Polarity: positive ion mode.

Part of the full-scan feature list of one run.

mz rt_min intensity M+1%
455.114 0.89 1.0e3 -
517.013 0.90 2.8e2 -
458.187 0.91 1.3e3 23
116.062 0.91 1.3e3 -
382.082 0.91 6.2e2 -
383.081 0.91 4.8e2 17
116.384 0.91 4.4e2 -
590.171 0.91 3.5e2 -
117.073 0.91 3.4e2 -
489.193 0.91 1.7e2 -
244.093 0.92 4.3e2 -
310.094 0.92 4.3e2 17
490.178 0.92 4.0e2 -
513.069 0.92 2.8e2 -
256.083 0.92 2.6e2 -
325.113 0.92 2.3e2 -
972.199 0.92 2.3e2 -
124.042 0.92 2.0e2 -
1120.202 0.92 1.6e2 -
127.041 0.92 1.6e2 -
428.013 0.92 1.4e2 -
545.090 0.92 1.3e2 -
318.040 0.93 5.8e2 15
348.051 0.93 5.0e2 -
118.034 0.93 3.4e2 -
664.119 0.93 3.0e2 -
613.165 0.93 2.0e2 38
650.211 0.93 1.9e2 -
398.002 0.93 1.6e2 -
261.037 0.93 1.4e2 -
309.095 0.94 3.4e2 -
705.091 0.94 2.6e2 33
778.073 0.94 2.3e2 -
735.098 0.94 1.5e2 -
308.086 0.95 1.6e3 -
435.954 0.95 3.6e2 18
465.969 0.95 1.8e2 -
179.050 0.95 1.6e2 -
263.015 0.96 6.3e2 13
346.048 0.96 5.1e2 -
705.084 0.96 2.9e2 29
175.119 0.97 2.5e2 -
118.087 0.97 1.9e2 -
277.032 0.98 3.8e2 -
118.086 1.33 3.3e2 -
277.033 1.33 2.4e2 -
130.087 1.34 2.1e2 16
150.059 1.45 1.5e2 -
308.077 1.49 2.2e3 -
309.096 1.49 6.4e2 -
179.048 1.49 4.1e2 11
310.090 1.49 3.9e2 17
974.217 1.49 2.4e2 42
233.060 1.49 1.6e2 -
1004.227 1.50 1.5e2 44
664.120 1.52 2.3e2 26
482.108 1.53 2.1e2 21
318.042 1.62 3.2e2 13
280.086 1.62 2.4e2 -
334.005 1.62 1.7e2 -
118.032 1.63 5.3e2 8
332.998 1.63 2.4e2 -
310.097 1.65 1.5e2 -
148.044 1.65 1.4e2 -
130.043 1.66 1.7e2 -
326.970 1.70 1.6e2 19
270.098 1.80 1.4e2 -
332.133 1.84 6.8e2 20
470.109 1.85 1.8e2 -
307.078 1.89 7.3e2 34
613.162 1.89 4.9e2 34
484.117 1.89 2.4e2 23
182.081 1.89 2.9e2 -
308.087 1.89 2.4e2 -
165.055 1.89 2.0e2 -
132.101 1.98 3.4e2 13
147.048 2.03 1.8e2 -
132.100 2.05 4.1e2 -
158.963 2.11 1.6e2 -
347.014 2.15 2.7e2 -
427.978 2.15 2.1e2 21
348.020 2.15 1.7e2 -
316.002 2.16 2.0e2 22
332.059 2.16 1.9e2 -
721.071 2.16 1.6e2 -
691.111 2.17 1.6e2 -
721.077 2.17 1.6e2 -
705.111 2.22 1.4e2 -
960.252 2.22 2.5e2 48
294.099 2.23 2.4e3 16
667.154 2.23 2.3e3 28
132.043 2.23 1.8e3 -
374.057 2.23 7.7e2 -
747.114 2.23 5.9e2 27
1040.212 2.23 4.3e2 46
1094.132 2.23 3.1e2 49
133.053 2.23 2.8e2 -
132.330 2.23 2.1e2 -
1120.167 2.23 1.8e2 45
1413.269 2.23 1.6e2 -
1493.227 2.23 1.5e2 62
134.046 2.24 2.4e2 8
691.110 2.27 1.6e2 -
538.129 2.30 1.1e3 28
226.069 2.39 6.3e2 -
209.045 2.39 2.0e2 -
210.075 2.42 6.1e2 -
164.071 2.42 2.1e2 -
514.157 2.43 1.4e2 -
127.040 2.51 1.6e2 -
240.049 2.55 5.8e2 14
120.078 2.56 6.7e2 -
485.214 2.56 1.9e2 30
167.092 2.56 1.8e2 -
158.082 2.62 2.0e2 12
384.115 2.64 1.8e2 -
369.999 2.64 1.6e2 -
220.118 2.70 3.6e2 -
125.024 2.74 2.5e2 9
238.093 2.82 9.1e2 15
534.022 2.82 3.2e2 23
793.114 2.82 1.9e2 67
400.146 2.82 1.0e3 20
188.111 2.82 4.4e2 18
534.026 2.82 2.9e2 26
453.060 2.82 2.6e2 32
355.115 2.86 1.4e2 -
192.142 2.90 3.2e2 14
308.118 2.91 1.5e2 -
146.063 2.92 4.0e2 -
361.029 2.92 2.6e2 -
441.994 2.92 1.4e2 -
229.156 2.96 1.7e2 14
298.097 3.06 1.5e2 -
113.965 3.09 1.6e2 -
392.148 3.12 3.6e2 23
191.034 3.21 2.7e2 -
188.069 3.24 5.9e2 -
205.097 3.24 3.1e2 -
158.963 3.28 2.4e2 -
252.101 3.33 2.5e3 -
548.042 3.33 2.4e2 29
414.155 3.34 3.8e3 -
862.234 3.34 2.8e3 39
907.284 3.34 1.6e3 42
207.055 3.34 1.3e3 -
415.169 3.34 1.2e3 -
369.111 3.34 1.1e3 -
416.164 3.34 7.3e2 19
253.114 3.34 6.6e2 -
381.142 3.34 6.5e2 21
494.122 3.34 6.0e2 19
987.239 3.34 5.4e2 -
254.110 3.34 5.2e2 13
817.182 3.34 4.7e2 44
498.172 3.34 4.2e2 32
184.116 3.34 3.8e2 -
942.185 3.34 3.8e2 45
208.066 3.34 2.7e2 -
989.239 3.34 2.1e2 36
991.285 3.34 1.9e2 -
185.124 3.34 1.8e2 -
623.180 3.34 1.8e2 -
1310.299 3.34 1.5e2 -
202.121 3.35 9.6e2 -
370.119 3.35 2.9e2 -
203.131 3.35 2.3e2 -
130.064 3.36 4.7e2 -
502.991 3.37 2.1e2 28
422.026 3.37 1.9e2 39
440.043 3.42 1.7e2 -
207.062 3.42 5.5e2 -
225.077 3.42 2.5e2 -
404.158 3.42 1.4e2 -
249.087 3.49 4.0e2 17
369.119 3.53 2.9e2 20
757.226 3.55 3.3e2 -
279.135 3.57 4.2e2 -
277.167 3.62 3.9e2 18
369.118 3.68 4.8e2 22
113.965 3.71 1.4e2 -
741.232 3.73 5.6e3 34
595.168 3.74 1.5e3 29
433.113 3.74 9.1e2 25
440.150 3.74 2.7e2 29
422.137 3.74 1.6e2 -
182.064 3.75 3.7e2 14
364.125 3.75 1.6e2 -
477.997 3.75 1.5e2 -
397.030 3.75 1.6e2 40
398.185 3.81 2.1e2 -
440.042 3.82 4.0e2 -
441.049 3.82 3.4e2 24
224.070 3.82 2.4e2 -
409.115 3.82 1.5e2 -
225.072 3.83 1.6e3 -
208.073 3.83 4.7e2 19
665.123 3.83 4.4e2 35
607.147 3.83 4.2e2 60
404.155 3.83 4.2e2 21
827.175 3.83 3.9e2 45
790.282 3.83 3.8e2 -
635.160 3.83 3.8e2 -
386.121 3.83 3.4e2 -
387.125 3.83 3.4e2 19
226.082 3.83 2.9e2 -
795.239 3.83 2.7e2 46
425.085 3.83 2.6e2 -
800.214 3.83 2.5e2 64
673.129 3.83 2.2e2 -
207.417 3.83 2.2e2 -
549.181 3.83 2.1e2 -
175.040 3.83 1.8e2 -
773.249 3.83 1.6e2 -
411.089 3.84 1.7e2 -
487.057 3.84 1.6e2 26
919.128 3.86 3.7e2 -
595.171 3.86 1.6e2 -
399.121 3.87 1.3e3 27
237.068 3.87 8.9e2 18
160.075 3.87 6.0e2 -
533.001 3.87 2.6e2 -
452.035 3.87 1.4e2 -
193.125 3.91 6.0e2 15
209.154 3.91 3.3e2 -
355.179 3.91 1.7e2 -
442.130 3.91 1.4e2 -
741.230 3.96 2.0e2 43
440.043 3.97 3.7e2 -
425.088 3.97 2.0e2 -
757.225 3.97 1.2e3 36
404.155 3.97 7.4e2 23
225.076 3.97 6.1e2 13
611.165 3.97 3.7e2 -
441.047 3.97 2.7e2 27
224.070 3.97 1.7e2 -
208.071 3.97 1.7e2 -
665.122 3.97 1.5e2 -
386.123 3.97 1.4e2 -
411.093 3.97 1.4e2 -
538.196 4.00 1.6e2 33
207.138 4.01 4.7e2 -
209.155 4.01 2.5e2 -
387.202 4.01 1.7e2 -
191.145 4.01 1.4e2 13
442.131 4.02 1.9e2 -
757.224 4.10 2.0e2 48
1343.372 4.16 2.4e3 61
354.121 4.17 1.5e2 -
193.052 4.19 1.9e2 -
325.056 4.19 1.4e2 -
648.085 4.25 1.8e2 46
595.168 4.25 4.2e3 32
433.113 4.25 7.0e2 31
340.158 4.27 2.5e2 -
698.179 4.27 1.4e2 -
340.161 4.28 2.3e2 -
449.110 4.30 1.6e2 -
236.179 4.34 7.4e2 -
235.552 4.34 5.3e2 -
235.624 4.34 4.2e2 -
741.228 4.36 1.8e2 39
575.179 4.36 5.4e2 31
741.234 4.36 1.6e2 42
772.274 4.36 1.5e2 42
443.300 4.40 1.9e2 -
421.016 4.45 1.5e2 -
399.122 4.46 8.2e2 22
237.070 4.46 7.3e2 19
160.076 4.46 5.2e2 15
130.066 4.46 2.7e2 10
558.196 4.46 1.5e2 -
799.349 4.46 2.6e2 48
207.139 4.55 2.3e2 -
440.116 4.55 1.5e2 -
225.150 4.55 1.4e2 14
579.171 4.60 4.4e3 35
433.110 4.60 2.4e3 -
434.120 4.60 6.7e2 22
632.087 4.60 2.3e2 42
674.124 4.60 1.8e2 -
528.061 4.61 1.8e2 31
503.193 4.66 3.1e2 42
219.102 4.68 1.7e2 18
158.963 4.73 2.5e2 13
237.113 4.74 2.0e2 -
436.184 4.79 1.6e2 -
441.136 4.79 1.5e2 -
355.119 4.79 1.4e2 -
1075.177 4.88 1.8e3 49
703.152 4.88 3.7e2 34
719.122 4.88 1.8e2 -
207.049 4.89 2.0e3 -
1415.263 4.89 1.3e3 68
340.077 4.89 1.1e3 -
341.086 4.89 9.3e2 -
698.198 4.89 9.1e2 37
208.073 4.89 8.8e2 -
207.411 4.89 8.0e2 -
681.171 4.89 7.3e2 36
207.483 4.89 6.9e2 -
1045.216 4.89 5.9e2 50
225.078 4.89 4.0e2 -
207.288 4.89 3.2e2 -
545.131 4.89 2.5e2 25
547.146 4.89 2.0e2 35
209.080 4.89 1.8e2 -
323.076 4.90 1.1e3 19
679.155 4.90 5.5e2 62
517.136 4.90 5.0e2 29
175.039 4.90 4.3e2 16
527.110 4.90 4.1e2 -
1019.240 4.90 3.3e2 52
1385.305 4.90 2.8e2 63
383.114 4.90 2.7e2 25
633.113 4.90 2.4e2 32
1361.337 4.90 2.1e2 -
513.100 4.90 2.0e2 28
700.174 4.90 2.0e2 -
665.141 4.90 1.6e2 33
331.120 4.90 1.5e2 -
1059.170 4.90 1.4e2 66
393.078 4.90 1.4e2 -
391.065 4.90 1.4e2 -
647.128 4.90 3.0e3 35
987.213 4.90 3.4e2 56
1038.280 4.90 2.3e2 56
1414.260 4.90 2.2e2 -
1073.176 4.90 1.5e2 -
1074.170 4.91 4.4e2 -
392.044 4.91 1.8e2 -
365.171 4.93 3.0e2 23
469.184 4.93 2.3e2 31
350.012 4.93 1.4e2 -
561.162 4.95 3.3e2 36
705.137 4.96 4.7e2 37
363.071 4.96 2.5e2 17
719.106 4.96 2.2e2 48
735.092 4.97 1.8e3 34
207.052 4.97 1.7e3 -
358.112 4.97 1.2e3 20
734.084 4.97 7.6e2 -
705.131 4.97 5.0e2 35
207.415 4.97 3.8e2 -
379.045 4.97 2.9e2 24
207.481 4.97 2.9e2 -
436.030 4.97 2.6e2 27
733.091 4.97 1.5e2 -
342.095 4.97 1.4e2 -
365.047 4.97 1.4e2 -
325.058 4.98 3.0e2 23
339.073 4.98 2.2e2 -
739.089 4.98 1.8e2 39
435.026 5.00 4.4e2 -
395.009 5.00 3.5e2 24
191.145 5.12 2.3e2 -
133.102 5.12 1.7e2 -
209.155 5.12 1.4e2 -
191.143 5.13 2.7e2 14
222.098 5.20 7.0e2 15
384.152 5.20 4.6e2 23
437.065 5.20 3.6e2 30
124.112 5.20 1.7e2 13
518.030 5.21 2.3e2 27
747.331 5.30 1.6e2 38
237.112 5.33 1.3e2 -
593.186 5.41 2.4e2 28
575.177 5.42 3.6e3 37
1202.409 5.42 9.6e2 57
207.065 5.43 2.8e2 -
592.183 5.44 4.8e2 -
610.218 5.51 3.7e2 33
202.127 5.69 3.5e2 18
576.184 5.70 2.0e2 35
777.343 5.72 1.9e2 51
369.118 5.73 1.0e3 24
592.184 5.73 2.5e2 34
207.067 5.73 2.3e2 -
351.110 5.73 1.5e2 -
236.113 5.89 1.1e3 19
398.167 5.89 8.4e2 20
875.294 5.89 2.7e2 46
399.171 5.89 1.8e2 -
451.081 5.90 4.5e2 33
532.049 5.90 3.2e2 27
138.129 5.90 2.2e2 13
422.129 5.90 1.4e2 -
202.128 5.90 1.4e2 -
218.106 5.91 1.5e2 -
369.120 5.97 1.8e2 -
576.185 6.16 1.6e2 -
575.181 6.27 4.8e2 -
158.963 7.19 2.8e2 -
661.262 8.24 1.4e2 -
675.275 8.83 6.9e2 52
387.178 8.90 1.9e3 -
790.391 8.90 3.9e2 51
105.071 8.91 2.8e2 -
474.252 8.91 2.1e2 31
121.066 8.91 2.0e2 12
